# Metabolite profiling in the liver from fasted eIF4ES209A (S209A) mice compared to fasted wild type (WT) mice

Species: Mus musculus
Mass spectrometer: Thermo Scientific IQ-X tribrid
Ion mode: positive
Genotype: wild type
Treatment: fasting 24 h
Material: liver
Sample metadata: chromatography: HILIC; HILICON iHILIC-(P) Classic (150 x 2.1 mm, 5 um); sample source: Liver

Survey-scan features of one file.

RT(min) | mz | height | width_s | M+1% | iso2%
9.07 | 895.561 | 2.4e5 | 11 | - | -
9.07 | 348.111 | 2.0e5 | 6 | - | -
9.07 | 895.160 | 1.9e5 | 6 | 148 | -
9.07 | 994.734 | 1.8e5 | 6 | - | -
9.07 | 994.955 | 1.6e5 | 6 | - | -
9.07 | 310.096 | 1.6e5 | 9 | - | -
9.07 | 121.966 | 1.5e5 | 81 | - | -
9.07 | 380.113 | 1.4e5 | 6 | - | -
9.07 | 233.915 | 1.3e5 | 22 | - | -
9.07 | 895.762 | 1.3e5 | 12 | - | -
9.07 | 144.102 | 1.1e5 | 8 | - | -
9.07 | 212.165 | 1.1e5 | 64 | - | -
9.07 | 235.913 | 1.1e5 | 20 | - | -
9.07 | 400.245 | 1.1e5 | 9 | - | -
9.07 | 103.956 | 1.0e5 | 46 | - | -
9.07 | 194.118 | 1.0e5 | 17 | - | -
9.07 | 519.179 | 9.6e4 | 8 | - | -
9.07 | 746.470 | 9.2e4 | 8 | - | -
9.07 | 500.236 | 9.1e4 | 5 | - | -
9.07 | 343.063 | 9.0e4 | 8 | - | -
9.07 | 84.081 | 8.4e4 | 8 | - | -
9.07 | 130.086 | 8.2e4 | 20 | - | -
9.07 | 111.092 | 8.1e4 | 85 | - | -
9.07 | 231.134 | 7.9e4 | 6 | - | -
9.07 | 213.124 | 7.5e4 | 8 | - | -
9.07 | 293.135 | 7.4e4 | 6 | - | -
9.07 | 312.194 | 7.1e4 | 17 | - | -
9.07 | 186.124 | 7.0e4 | 55 | - | -
9.07 | 895.964 | 6.6e4 | 8 | - | -
9.07 | 333.169 | 6.0e4 | 9 | - | -
9.07 | 813.784 | 6.0e4 | 6 | - | -
9.07 | 423.184 | 6.0e4 | 6 | - | -
9.07 | 746.555 | 5.9e4 | 8 | - | -
9.07 | 269.108 | 5.7e4 | 22 | - | -
9.07 | 127.050 | 5.7e4 | 22 | - | -
9.07 | 232.118 | 5.6e4 | 8 | - | -
9.07 | 353.220 | 5.6e4 | 8 | - | -
9.07 | 370.247 | 5.5e4 | 14 | - | -
9.07 | 496.340 | 5.3e4 | 9 | - | -
9.07 | 156.102 | 5.3e4 | 6 | - | -
9.07 | 223.083 | 5.0e4 | 9 | - | -
9.07 | 76.076 | 5.0e4 | 22 | - | -
9.07 | 158.097 | 4.8e4 | 100 | - | -
9.07 | 814.694 | 4.4e4 | 6 | - | -
9.07 | 166.050 | 4.2e4 | 13 | - | -
9.07 | 89.071 | 3.9e4 | 63 | - | -
9.13 | 310.114 | 3.7e5 | 9 | - | -
9.13 | 140.995 | 1.1e5 | 6 | - | -
9.15 | 253.118 | 3.9e5 | 9 | - | -
9.15 | 273.037 | 3.5e5 | 9 | - | -
9.15 | 313.030 | 9.8e4 | 6 | - | -
9.15 | 296.154 | 8.0e4 | 9 | - | -
9.18 | 255.101 | 4.2e5 | 9 | - | -
9.18 | 266.069 | 2.4e5 | 8 | - | -
9.20 | 214.048 | 3.2e5 | 8 | - | -
9.20 | 104.172 | 1.2e5 | 14 | - | -
9.23 | 809.011 | 3.0e5 | 6 | - | -
9.23 | 589.044 | 2.4e5 | 8 | - | -
9.25 | 567.062 | 3.9e5 | 8 | - | -
9.25 | 103.828 | 3.0e5 | 15 | - | -
9.25 | 104.387 | 2.2e5 | 15 | - | -
9.25 | 279.686 | 1.6e5 | 19 | - | -
9.25 | 148.114 | 1.6e5 | 17 | - | -
9.25 | 104.092 | 1.2e5 | 9 | - | -
9.31 | 104.119 | 3.6e5 | 11 | - | -
9.31 | 104.122 | 1.9e5 | 9 | - | -
9.31 | 104.124 | 1.7e5 | 15 | - | -
9.31 | 271.105 | 1.4e5 | 8 | - | -
9.33 | 291.130 | 3.9e5 | 8 | - | -
9.38 | 394.194 | 3.1e5 | 8 | - | -
9.38 | 386.048 | 2.9e5 | 9 | - | -
9.38 | 309.166 | 2.9e5 | 8 | - | -
9.38 | 318.130 | 1.5e5 | 22 | - | -
9.38 | 291.155 | 1.2e5 | 5 | - | -
9.38 | 148.060 | 1.1e5 | 23 | - | -
9.38 | 749.105 | 8.4e4 | 6 | - | -
9.38 | 179.049 | 5.9e4 | 20 | - | -
9.38 | 390.062 | 5.6e4 | 8 | - | -
9.38 | 470.144 | 5.5e4 | 14 | - | -
9.38 | 91.017 | 5.0e4 | 6 | - | -
9.38 | 91.015 | 4.8e4 | 6 | - | -
9.41 | 352.106 | 1.3e5 | 8 | - | -
9.41 | 349.118 | 1.3e5 | 22 | - | -
9.41 | 227.223 | 1.3e5 | 11 | - | -
9.41 | 131.118 | 8.9e4 | 11 | - | -
9.41 | 114.091 | 8.0e4 | 9 | - | -
9.41 | 519.179 | 6.8e4 | 20 | - | -
9.41 | 230.096 | 6.6e4 | 39 | - | -
9.41 | 424.205 | 6.3e4 | 8 | - | -
9.41 | 343.063 | 4.4e4 | 14 | - | -
9.43 | 270.064 | 1.5e5 | 9 | - | -
9.43 | 503.146 | 7.5e4 | 8 | - | -
9.43 | 170.093 | 5.1e4 | 84 | - | -
9.49 | 144.048 | 1.1e5 | 14 | - | -
9.49 | 559.158 | 7.6e4 | 20 | - | -
9.49 | 243.074 | 6.2e4 | 9 | - | -
9.49 | 396.198 | 5.1e4 | 9 | - | -
9.49 | 347.168 | 4.3e4 | 8 | - | -
9.49 | 176.038 | 3.9e4 | 6 | - | -
9.51 | 122.071 | 3.1e5 | 14 | - | -
